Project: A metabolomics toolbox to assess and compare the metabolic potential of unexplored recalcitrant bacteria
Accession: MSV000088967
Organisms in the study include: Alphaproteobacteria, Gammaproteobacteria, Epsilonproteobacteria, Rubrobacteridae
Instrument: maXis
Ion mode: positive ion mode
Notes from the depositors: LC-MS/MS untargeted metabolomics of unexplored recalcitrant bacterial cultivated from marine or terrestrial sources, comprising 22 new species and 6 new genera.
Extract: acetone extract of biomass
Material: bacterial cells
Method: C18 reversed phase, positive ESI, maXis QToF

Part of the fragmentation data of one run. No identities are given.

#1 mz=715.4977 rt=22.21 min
strong (>30%): 715.4982
weak (<5%): 226.9509 242.9264 265.9618 309.2798 311.2954 684.4457 684.9431

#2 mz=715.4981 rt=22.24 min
strong (>30%): 715.4975
weak (<5%): 90.9770 226.9513 265.9633 309.2800 311.2946 684.4446 713.5225

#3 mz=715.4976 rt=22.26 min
strong (>30%): 715.4968
weak (<5%): 226.9512 242.9255 265.9622 309.2799 311.2946 713.5164

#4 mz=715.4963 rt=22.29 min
strong (>30%): 715.4979
weak (<5%): 226.9520 265.9632 309.2795 311.2951 713.5165

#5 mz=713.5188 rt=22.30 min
strong (>30%): 265.9630 309.2791 311.2948 713.5173
medium (5-30%): 90.9769 129.9875 226.9525 312.3002

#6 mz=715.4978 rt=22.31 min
strong (>30%): 715.4981
weak (<5%): 265.9634 309.2814 310.2805 311.2955 713.5175

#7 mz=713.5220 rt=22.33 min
strong (>30%): 309.2793 311.2950 713.5195
medium (5-30%): 226.9519 265.9633 304.9744 312.2990

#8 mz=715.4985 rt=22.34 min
strong (>30%): 715.4978
weak (<5%): 90.9767 226.9531 309.2799 311.2956 312.2994 713.5162

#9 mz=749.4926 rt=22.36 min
strong (>30%): 715.4973 716.0001 716.4999
medium (5-30%): 226.9518 717.0026
weak (<5%): 717.5019

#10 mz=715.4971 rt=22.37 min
strong (>30%): 715.4979
weak (<5%): 226.9517 265.9644 309.2805 311.2943 312.2970 713.5218

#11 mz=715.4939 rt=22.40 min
strong (>30%): 715.4974
weak (<5%): 90.9763 226.9520 265.9637 309.2805 310.2804 311.2951 312.2980 713.5189

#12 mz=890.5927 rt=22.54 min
strong (>30%): 890.5942
medium (5-30%): 90.9768 158.9655 226.9509

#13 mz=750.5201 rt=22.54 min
strong (>30%): 750.5180
medium (5-30%): 715.4955 715.9965
weak (<5%): 309.2792

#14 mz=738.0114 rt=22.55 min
strong (>30%): 738.0117
medium (5-30%): 226.9520 265.9613 401.9370
weak (<5%): 90.9773 362.9259

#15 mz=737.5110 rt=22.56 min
strong (>30%): 737.5095
medium (5-30%): 735.4956
weak (<5%): 90.9769 226.9524

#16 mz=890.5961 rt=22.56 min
strong (>30%): 890.5941
weak (<5%): 226.9531 309.2780

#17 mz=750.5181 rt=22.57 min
strong (>30%): 750.5177
weak (<5%): 715.4941 715.9984

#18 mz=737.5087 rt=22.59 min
strong (>30%): 737.5096
weak (<5%): 226.9522 265.9623

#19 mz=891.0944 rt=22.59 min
strong (>30%): 891.0944
weak (<5%): 226.9507 309.2785

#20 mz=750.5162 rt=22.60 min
strong (>30%): 750.5175

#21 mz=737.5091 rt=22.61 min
strong (>30%): 737.5096
weak (<5%): 90.9771 226.9518 309.2782 311.2954

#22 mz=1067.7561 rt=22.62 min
strong (>30%): 1067.7562
medium (5-30%): 1065.7411
weak (<5%): 226.9518

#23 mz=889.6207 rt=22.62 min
strong (>30%): 889.6227
medium (5-30%): 309.2789 819.5132

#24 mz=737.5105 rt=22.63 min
strong (>30%): 737.5095
weak (<5%): 90.9771 226.9512 309.2804 311.2942

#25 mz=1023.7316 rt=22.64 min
strong (>30%): 1023.7314
medium (5-30%): 1021.7139
weak (<5%): 1021.6810

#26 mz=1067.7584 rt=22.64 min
strong (>30%): 1067.7560

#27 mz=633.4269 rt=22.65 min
strong (>30%): 226.9516 633.4257
medium (5-30%): 90.9766 158.9644 362.9264
weak (<5%): 294.9389 430.9147 602.3985

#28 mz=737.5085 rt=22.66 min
strong (>30%): 737.5096
weak (<5%): 90.9765 226.9516 309.2798 311.2943

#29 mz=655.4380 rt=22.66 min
strong (>30%): 655.4391
weak (<5%): 226.9535

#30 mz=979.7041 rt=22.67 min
strong (>30%): 979.7044
weak (<5%): 90.9766 226.9521 977.6857

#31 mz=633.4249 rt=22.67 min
strong (>30%): 226.9515 633.4251
medium (5-30%): 90.9768 362.9261
weak (<5%): 158.9634 294.9371 430.9137 602.4039

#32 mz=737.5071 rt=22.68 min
strong (>30%): 737.5095
weak (<5%): 90.9766 226.9512 265.9631 309.2799 311.2939

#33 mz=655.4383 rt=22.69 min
strong (>30%): 655.4387
weak (<5%): 226.9524

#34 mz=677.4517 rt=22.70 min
strong (>30%): 677.4517
weak (<5%): 676.4445 676.9462

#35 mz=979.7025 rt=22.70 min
strong (>30%): 979.7042
medium (5-30%): 977.6919

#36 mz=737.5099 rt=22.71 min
strong (>30%): 737.5102
weak (<5%): 309.2797 311.2951 312.2982 735.4902

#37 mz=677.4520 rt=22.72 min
strong (>30%): 677.4514
weak (<5%): 676.4447 676.9447

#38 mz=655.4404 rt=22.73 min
strong (>30%): 655.4390
medium (5-30%): 654.4291 654.9329

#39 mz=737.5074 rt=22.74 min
strong (>30%): 737.5096
weak (<5%): 226.9516 309.2795 311.2944

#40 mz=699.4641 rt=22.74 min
strong (>30%): 699.4654
medium (5-30%): 90.9769 226.9520
weak (<5%): 362.9269 430.9130
